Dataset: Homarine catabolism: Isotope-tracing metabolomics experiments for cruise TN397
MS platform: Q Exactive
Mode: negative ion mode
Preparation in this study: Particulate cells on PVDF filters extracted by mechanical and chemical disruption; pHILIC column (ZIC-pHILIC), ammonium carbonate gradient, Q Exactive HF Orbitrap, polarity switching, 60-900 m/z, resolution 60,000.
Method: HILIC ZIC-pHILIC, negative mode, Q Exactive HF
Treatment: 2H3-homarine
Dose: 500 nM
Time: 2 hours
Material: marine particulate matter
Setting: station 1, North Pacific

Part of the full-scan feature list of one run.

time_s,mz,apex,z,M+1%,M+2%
1121,112.998,1.3e5,-,-,-
1121,116.034,4.1e4,-,-,-
1122,136.051,2.0e5,-,-,-
1122,66.008,1.7e5,-,-,-
1122,149.046,8.2e4,-,-,-
1122,143.070,4.3e4,-,-,-
1124,96.959,4.9e5,-,-,-
1124,163.062,1.4e5,-,-,-
1124,69.008,6.8e4,-,-,-
1124,139.050,4.8e4,-,-,-
1124,61.043,4.4e4,-,-,-
1125,215.009,4.7e4,-,-,-
1125,116.927,3.6e5,-,-,-
1125,148.112,4.0e4,-,-,-
1128,91.029,5.3e5,-,-,-
1128,96.959,4.9e5,-,-,-
1128,132.056,3.5e5,-,-,-
1128,105.045,2.1e5,-,-,-
1128,145.051,2.1e5,-,-,-
1128,134.035,2.0e5,-,-,-
1128,131.035,1.9e5,-,-,-
1128,148.051,1.9e5,-,-,-
1128,90.009,1.9e5,-,-,-
1128,120.056,1.8e5,-,-,-
1128,157.051,1.6e5,-,-,-
1128,130.040,1.6e5,-,-,-
1128,118.040,1.4e5,-,-,-
1128,171.067,1.0e5,-,-,-
1128,138.931,9.9e4,-,-,-
1128,175.062,9.6e4,-,-,-
1128,260.874,6.9e4,-,-,-
1128,146.920,5.9e4,-,-,-
1128,117.928,5.2e4,-,-,-
1128,177.078,5.0e4,-,-,-
1128,226.890,4.1e4,-,-,-
1129,318.851,4.7e4,-,-,-
1130,158.925,4.3e5,-,-,-
1130,78.958,1.4e5,-,-,-
1131,260.861,6.5e4,-,-,-
1132,61.001,2.0e5,-,-,-
1133,300.854,4.2e4,-,-,-
1140,61.002,1.8e5,-,-,-
1140,61.027,1.0e5,-,-,-
1141,112.984,4.1e4,-,-,-
1142,227.058,4.5e4,-,-,-
1145,117.928,5.0e4,-,-,-
1145,190.918,4.4e4,-,-,-
1146,82.960,4.6e4,-,-,-
1148,214.933,4.0e4,-,-,-
1151,144.975,4.1e4,-,-,-
1152,122.035,9.3e4,-,-,-
1155,80.916,3.6e5,-,-,-
1155,78.918,2.9e5,-,-,-
1155,134.894,2.6e5,-,-,-
1155,118.941,2.0e5,-,-,-
1155,92.959,5.2e4,-,-,-
1155,123.019,5.0e4,-,-,-
1155,132.056,5.6e5,-,-,-
1155,121.051,4.8e5,-,-,-
1155,82.040,4.1e5,-,-,-
1155,145.051,3.8e5,-,-,-
1155,136.051,3.1e5,-,-,-
1155,131.035,2.6e5,-,-,-
1155,105.045,2.3e5,-,-,-
1155,163.062,2.2e5,-,-,-
1155,66.008,2.1e5,-,-,-
1155,133.051,1.9e5,-,-,-
1155,61.002,1.7e5,-,-,-
1155,84.019,1.6e5,-,-,-
1155,108.019,1.6e5,-,-,-
1155,90.009,1.5e5,-,-,-
1155,93.008,1.5e5,-,-,-
1155,150.066,1.5e5,-,-,-
1155,130.040,1.5e5,-,-,-
1155,159.067,1.3e5,-,-,-
1155,171.067,1.3e5,-,-,-
1155,147.067,1.3e5,-,-,-
1155,157.051,1.2e5,-,-,-
1155,175.062,1.2e5,-,-,-
1155,162.067,1.1e5,-,-,-
1155,189.078,9.4e4,-,-,-
1155,96.056,8.6e4,-,-,-
1155,96.008,7.8e4,-,-,-
1155,172.062,7.4e4,-,-,-
1155,166.061,7.0e4,-,-,-
1155,140.046,6.6e4,-,-,-
1155,110.043,6.5e4,-,-,-
1155,177.078,6.5e4,-,-,-
1155,173.083,5.8e4,-,-,-
1155,151.051,5.7e4,-,-,-
1155,134.071,5.3e4,-,-,-
1156,101.034,1.1e5,-,-,-
1156,164.046,6.5e4,-,-,-
1156,110.024,4.1e4,-,-,-
1157,61.001,5.0e5,-,-,-
1157,213.074,1.2e5,-,-,-
1157,283.637,5.1e4,-,-,-
1159,61.036,9.3e4,-,-,-
1160,61.004,6.6e4,-,-,-
1162,75.993,2.2e5,-,-,-
1163,136.051,5.5e5,-,-,-
1163,145.051,5.4e5,-,-,-
1163,82.029,5.3e5,-,-,-
1163,105.045,4.6e5,-,-,-
1163,148.051,4.5e5,-,-,-
1163,120.056,4.4e5,-,-,-
1163,66.008,4.2e5,-,-,-
1163,131.035,4.1e5,-,-,-
1163,81.045,3.9e5,-,-,-
1163,134.035,3.9e5,-,-,-
1163,95.024,3.8e5,-,-,-
1163,107.024,3.7e5,-,-,-
1163,163.062,3.7e5,-,-,-
1163,110.035,3.3e5,-,-,-
1163,123.055,2.8e5,-,-,-
1163,124.051,2.8e5,-,-,-
1163,97.040,2.7e5,-,-,-
1163,93.008,2.7e5,-,-,-
1163,90.009,2.6e5,-,-,-
1163,108.019,2.6e5,-,-,-
1163,111.055,2.6e5,-,-,-
1163,130.040,2.5e5,-,-,-
1163,150.066,2.5e5,-,-,-
1163,118.040,2.4e5,-,-,-
1163,121.040,2.4e5,-,-,-
1163,133.051,2.4e5,-,-,-
1163,171.067,2.2e5,-,-,-
1163,175.062,2.1e5,-,-,-
1163,159.067,2.1e5,-,-,-
1163,69.008,2.0e5,-,-,-
1163,162.066,2.0e5,-,-,-
1163,157.051,2.0e5,-,-,-
1163,65.997,1.9e5,-,-,-
1163,125.035,1.8e5,-,-,-
1163,113.035,1.6e5,-,-,-
1163,138.066,1.6e5,-,-,-
1163,189.078,1.5e5,-,-,-
1163,111.019,1.5e5,-,-,-
1163,84.019,1.4e5,-,-,-
1163,186.078,1.3e5,-,-,-
1163,89.013,1.3e5,-,-,-
1163,114.019,1.2e5,-,-,-
1163,94.029,1.2e5,-,-,-
1163,119.024,1.1e5,-,-,-
1163,137.035,1.1e5,-,-,-
1163,144.056,1.1e5,-,-,-
1163,160.051,1.0e5,-,-,-
1163,146.071,9.2e4,-,-,-
1163,127.050,8.9e4,-,-,-
1163,139.050,8.8e4,-,-,-
1163,138.030,8.2e4,-,-,-
1163,134.071,7.6e4,-,-,-
1163,112.039,6.6e4,-,-,-
1163,110.024,5.5e4,-,-,-
1163,190.918,4.1e4,-,-,-
1164,72.992,4.8e4,-,-,-
1168,108.019,1.0e5,-,-,-
1170,151.039,4.2e4,-,-,-
1173,61.017,4.5e5,-,-,-
1176,93.000,5.3e4,-,-,-
1177,92.959,4.0e4,-,-,-
1178,136.051,1.2e5,-,-,-
1178,112.014,4.0e4,-,-,-
1180,117.928,4.2e4,-,-,-
1182,61.009,5.6e4,-,-,-
1183,82.960,5.2e4,-,-,-
1183,96.056,4.6e4,-,-,-
1184,61.027,9.0e4,-,-,-
1185,96.959,3.2e5,-,-,-
1185,61.002,2.4e5,-,-,-
1185,173.104,5.9e4,-,-,-
1185,199.170,4.9e4,-,-,-
1187,107.035,4.7e5,-,-,-
1187,68.013,4.6e5,-,-,-
1187,65.013,4.0e5,-,-,-
1187,92.024,2.9e5,-,-,-
1187,82.029,2.2e5,-,-,-
1187,136.051,2.0e5,-,-,-
1187,122.035,1.8e5,-,-,-
1187,110.035,1.7e5,-,-,-
1187,107.024,1.7e5,-,-,-
1187,148.051,1.6e5,-,-,-
1187,105.045,1.5e5,-,-,-
1187,163.062,1.4e5,-,-,-
1187,121.051,1.4e5,-,-,-
1187,131.035,1.2e5,-,-,-
1187,125.035,1.1e5,-,-,-
1187,67.029,9.4e4,-,-,-
1187,138.066,9.2e4,-,-,-
1187,84.019,7.8e4,-,-,-
1188,61.016,5.4e5,-,-,-
1189,158.016,4.3e4,-,-,-
1190,314.882,4.2e4,-,-,-
1192,61.998,9.5e4,-,-,-
1194,82.960,4.8e4,-,-,-
1196,92.024,2.7e5,-,-,-
1196,145.051,1.8e5,-,-,-
1196,163.062,1.2e5,-,-,-
1196,150.066,8.9e4,-,-,-
1196,157.051,6.8e4,-,-,-
1196,177.077,4.2e4,-,-,-
1197,107.035,4.8e5,-,-,-
1197,132.056,2.4e5,-,-,-
1197,120.056,1.6e5,-,-,-
1197,122.035,1.5e5,-,-,-
1197,134.035,1.5e5,-,-,-
1197,131.035,1.3e5,-,-,-
1197,90.009,1.3e5,-,-,-
1197,214.080,1.1e5,-,-,-
1197,130.040,1.1e5,-,-,-
1197,133.051,8.7e4,-,-,-
1197,116.024,5.3e4,-,-,-
1198,61.001,2.4e5,-,-,-
1198,211.912,5.7e4,-,-,-
1202,61.969,4.8e4,-,-,-
1202,212.235,4.7e4,-,-,-
1204,61.027,8.0e4,-,-,-
1207,135.944,3.2e5,-,-,-
1209,61.037,5.7e4,-,-,-
1210,213.074,9.4e4,-,-,-
1213,143.107,1.8e5,-,-,-
1214,61.036,8.0e4,-,-,-
1215,120.056,4.3e5,-,-,-
1216,61.008,5.7e4,-,-,-
1217,211.912,5.8e4,-,-,-
1218,107.043,3.0e5,-,-,-
1218,133.051,2.9e5,-,-,-
1218,123.055,2.8e5,-,-,-
1218,171.067,2.1e5,-,-,-
1218,96.056,1.3e5,-,-,-
1218,152.046,1.1e5,-,-,-
1218,191.093,6.2e4,-,-,-
1218,92.032,6.2e4,-,-,-
1218,151.062,6.1e4,-,-,-
1218,103.039,4.7e4,-,-,-
1218,176.046,4.2e4,-,-,-
1218,143.035,4.2e4,-,-,-
1219,131.035,3.8e5,-,-,-
1219,121.051,3.4e5,-,-,-
1219,157.051,2.1e5,-,-,-
1219,147.067,2.0e5,-,-,-
1219,96.008,1.1e5,-,-,-
1219,164.046,9.3e4,-,-,-
1219,120.019,8.9e4,-,-,-
1219,110.024,6.7e4,-,-,-
1219,112.039,6.0e4,-,-,-
1219,191.057,4.3e4,-,-,-
1219,228.089,4.3e4,-,-,-
1220,61.036,1.0e5,-,-,-
1220,61.004,7.6e4,-,-,-
1220,144.975,4.4e4,-,-,-
1222,119.060,5.8e4,-,-,-
1222,212.235,4.8e4,-,-,-
1222,108.044,4.4e4,-,-,-
1222,159.030,4.3e4,-,-,-
1222,98.966,5.1e5,-,-,-
1222,148.051,4.4e5,-,-,-
1222,105.045,4.0e5,-,-,-
1222,90.009,3.4e5,-,-,-
1222,120.056,3.4e5,-,-,-
1222,130.040,2.5e5,-,-,-
1222,118.040,2.5e5,-,-,-
1222,93.008,2.5e5,-,-,-
1222,150.066,2.4e5,-,-,-
1222,159.067,2.0e5,-,-,-
1222,113.035,1.6e5,-,-,-
1222,137.035,1.5e5,-,-,-
1222,116.024,1.4e5,-,-,-
1222,187.062,1.2e5,-,-,-
1222,108.056,8.6e4,-,-,-
1222,73.016,7.9e4,-,-,-
1222,161.083,6.7e4,-,-,-
1222,133.059,6.0e4,-,-,-
1222,85.040,5.3e4,-,-,-
1222,117.045,5.2e4,-,-,-
1222,109.941,4.8e4,-,-,-
1222,183.067,4.4e4,-,-,-
1222,164.082,4.4e4,-,-,-
1222,185.083,4.3e4,-,-,-
1222,172.051,4.0e4,-,-,-
1223,136.051,5.3e5,-,-,-
1223,82.029,4.6e5,-,-,-
1223,66.008,4.3e5,-,-,-
1223,95.024,3.9e5,-,-,-
1223,81.045,3.8e5,-,-,-
1223,163.062,3.6e5,-,-,-
1223,110.035,3.5e5,-,-,-
1223,134.035,3.4e5,-,-,-
1223,86.024,3.1e5,-,-,-
1223,97.040,3.0e5,-,-,-
1223,107.024,3.0e5,-,-,-
1223,76.987,2.8e5,-,-,-
1223,124.051,2.7e5,-,-,-
1223,111.055,2.7e5,-,-,-
1223,98.024,2.6e5,-,-,-
1223,108.019,2.4e5,-,-,-
1223,99.019,2.4e5,-,-,-
1223,65.997,1.9e5,-,-,-
1223,69.008,1.9e5,-,-,-
1223,111.019,1.8e5,-,-,-
1223,125.035,1.7e5,-,-,-
1223,84.019,1.6e5,-,-,-
1223,138.066,1.6e5,-,-,-
1223,67.029,1.5e5,-,-,-
1223,186.078,1.5e5,-,-,-
1223,177.078,1.4e5,-,-,-
1223,94.029,1.2e5,-,-,-
1223,104.024,1.1e5,-,-,-
1223,202.073,1.1e5,-,-,-
1223,140.046,1.1e5,-,-,-
1223,139.050,1.0e5,-,-,-
1223,173.046,9.9e4,-,-,-
1223,133.040,9.7e4,-,-,-
1223,61.027,9.6e4,-,-,-
1223,127.050,9.5e4,-,-,-
1223,134.071,8.5e4,-,-,-
1223,193.073,7.4e4,-,-,-
1223,72.992,7.2e4,-,-,-
1223,100.003,6.9e4,-,-,-
1223,150.030,6.7e4,-,-,-
1223,151.050,6.4e4,-,-,-
1223,165.077,5.5e4,-,-,-
1223,201.078,4.9e4,-,-,-
1223,200.094,4.4e4,-,-,-
1224,98.035,1.0e5,-,-,-
1225,165.041,4.0e4,-,-,-
1226,117.928,4.7e4,-,-,-
1227,61.027,7.7e4,-,-,-
1228,188.954,7.2e4,-,-,-
1229,122.035,1.2e5,-,-,-
1229,61.002,1.0e5,-,-,-
1229,214.080,9.4e4,-,-,-
1231,227.058,4.2e4,-,-,-
1233,91.029,4.6e5,-,-,-
1233,122.035,2.1e5,-,-,-
1233,66.008,1.1e5,-,-,-
1233,89.013,5.0e4,-,-,-
1233,61.969,4.9e4,-,-,-
1233,152.046,4.1e4,-,-,-
1235,161.046,4.6e4,-,-,-
1236,61.017,3.8e5,-,-,-
1236,211.912,6.5e4,-,-,-
1236,212.235,4.1e4,-,-,-
1239,80.964,5.5e5,-,-,-
1240,133.984,1.5e5,-,-,-
1240,118.040,9.3e4,-,-,-
1240,65.997,7.7e4,-,-,-
1240,110.043,4.7e4,-,-,-
1241,145.051,1.8e5,-,-,-
1241,90.009,8.8e4,-,-,-
1241,108.019,8.0e4,-,-,-
1241,180.957,6.0e4,-,-,-
1241,149.046,4.5e4,-,-,-
1241,187.062,4.0e4,-,-,-
1242,253.902,4.3e4,-,-,-
1247,61.001,3.3e5,-,-,-
1248,61.009,5.6e4,-,-,-
1250,213.074,1.1e5,-,-,-
1254,198.956,4.6e4,-,-,-
1255,272.924,6.4e4,-,-,-
1260,157.051,7.9e4,-,-,-
1260,96.056,4.3e4,-,-,-
1260,149.046,4.1e4,-,-,-
1262,122.035,1.1e5,-,-,-
1262,212.236,4.8e4,-,-,-
1263,143.070,4.5e4,-,-,-
1264,214.080,1.0e5,-,-,-
1264,82.960,6.3e4,-,-,-
1266,61.998,9.7e4,-,-,-
1266,93.000,4.7e4,-,-,-
1266,67.029,4.1e4,-,-,-
1269,61.037,6.7e4,-,-,-
1269,256.947,6.3e4,-,-,-
1270,149.046,4.7e4,-,-,-
1271,211.912,6.7e4,-,-,-
1271,212.236,4.8e4,-,-,-
1275,65.013,3.0e5,-,-,-
1275,136.051,1.8e5,-,-,-
1275,66.008,1.6e5,-,-,-
1275,122.035,1.6e5,-,-,-
1275,65.997,1.2e5,-,-,-
1275,107.024,1.1e5,-,-,-
1275,131.035,1.0e5,-,-,-
1275,214.081,9.0e4,-,-,-
1275,108.019,8.8e4,-,-,-
1275,69.008,7.3e4,-,-,-
1275,189.078,5.7e4,-,-,-
1275,98.035,4.6e4,-,-,-
1275,88.039,4.5e4,-,-,-
1277,61.036,9.6e4,-,-,-
1283,140.965,1.4e5,-,-,-
1285,122.035,1.3e5,-,-,-
1285,116.024,4.7e4,-,-,-
1286,110.043,4.6e4,-,-,-
1286,82.960,4.0e4,-,-,-
1288,61.008,6.3e4,-,-,-
1290,262.902,4.5e4,-,-,-
1292,61.017,5.0e5,-,-,-
1293,61.027,6.7e4,-,-,-
1297,61.001,3.3e5,-,-,-
